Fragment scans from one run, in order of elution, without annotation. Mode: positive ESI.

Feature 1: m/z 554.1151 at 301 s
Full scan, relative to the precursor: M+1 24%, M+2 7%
104.991:13 167.026:50 186.993:17 226.049:5 226.104:100 248.035:12 268.998:30 308.109:8 330.026:14 412.034:14

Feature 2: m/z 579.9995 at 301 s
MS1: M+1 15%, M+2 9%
169.983:28 251.990:43 268.996:4 333.990:100 416.006:5

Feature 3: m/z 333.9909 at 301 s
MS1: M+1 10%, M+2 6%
169.989:100

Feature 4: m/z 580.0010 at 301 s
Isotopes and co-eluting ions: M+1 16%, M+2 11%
104.992:83 169.989:40 186.995:55 251.992:58 268.996:7 333.997:100 415.991:4

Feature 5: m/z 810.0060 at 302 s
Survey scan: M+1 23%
186.987:10 187.001:10 202.964:6 269.003:61 284.972:63 351.003:16 351.019:13 366.961:13 366.991:6 433.005:63 434.032:6 448.969:57 515.003:100 515.060:6 516.011:6 530.970:51 531.978:6 596.995:53 597.043:6 597.053:10 598.001:6 612.976:31 679.015:24 679.040:16 679.073:6 694.966:10 694.988:6 760.980:13 761.019:13 777.004:6

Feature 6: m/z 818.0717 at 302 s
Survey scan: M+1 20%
162.046:5 268.993:15 284.962:7 284.977:7 300.958:5 325.059:5 326.058:90 408.053:12 433.002:18 433.017:15 448.957:5 448.978:10 449.005:7 464.949:5 490.065:100 515.012:10 515.038:10 530.941:5 530.964:10 531.012:7 572.076:87 597.001:5 597.022:5 612.987:5 654.048:12 654.077:12 654.106:10 679.000:5 761.011:5

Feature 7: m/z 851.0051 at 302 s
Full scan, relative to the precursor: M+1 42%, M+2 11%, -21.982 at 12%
104.994:8 186.991:8 202.976:12 268.996:60 284.972:47 350.996:20 366.961:12 366.983:8 433.011:96 434.017:8 448.981:40 514.999:100 515.992:8 516.011:8 530.983:94 572.089:8 597.005:41 605.056:12 605.073:8 612.980:32 613.032:8 678.971:12 679.022:64 687.039:12 687.065:16 694.973:20 761.008:25 769.045:12 769.061:8 776.961:20 777.000:12 777.039:8 842.975:16 842.999:21 843.056:8 843.077:8

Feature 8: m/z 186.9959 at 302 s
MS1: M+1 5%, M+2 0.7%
104.994:100

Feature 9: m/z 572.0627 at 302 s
162.048:48 244.054:12 268.996:5 326.053:100

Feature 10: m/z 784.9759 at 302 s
128.954:8 186.997:6 269.000:29 292.957:48 350.998:6 374.964:72 432.985:8 433.014:40 456.972:92 515.018:18 538.959:100 620.955:36 702.953:10 702.987:10

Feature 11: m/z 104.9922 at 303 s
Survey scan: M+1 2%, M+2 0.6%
45.981:100

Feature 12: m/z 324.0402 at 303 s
160.033:100

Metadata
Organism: Homo sapiens
Instrument: ABI Sciex 6600 TripleTOF
Strain: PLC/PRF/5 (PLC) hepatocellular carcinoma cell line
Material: Cultured cells
Genotype: circLARP2 knockout
Sample: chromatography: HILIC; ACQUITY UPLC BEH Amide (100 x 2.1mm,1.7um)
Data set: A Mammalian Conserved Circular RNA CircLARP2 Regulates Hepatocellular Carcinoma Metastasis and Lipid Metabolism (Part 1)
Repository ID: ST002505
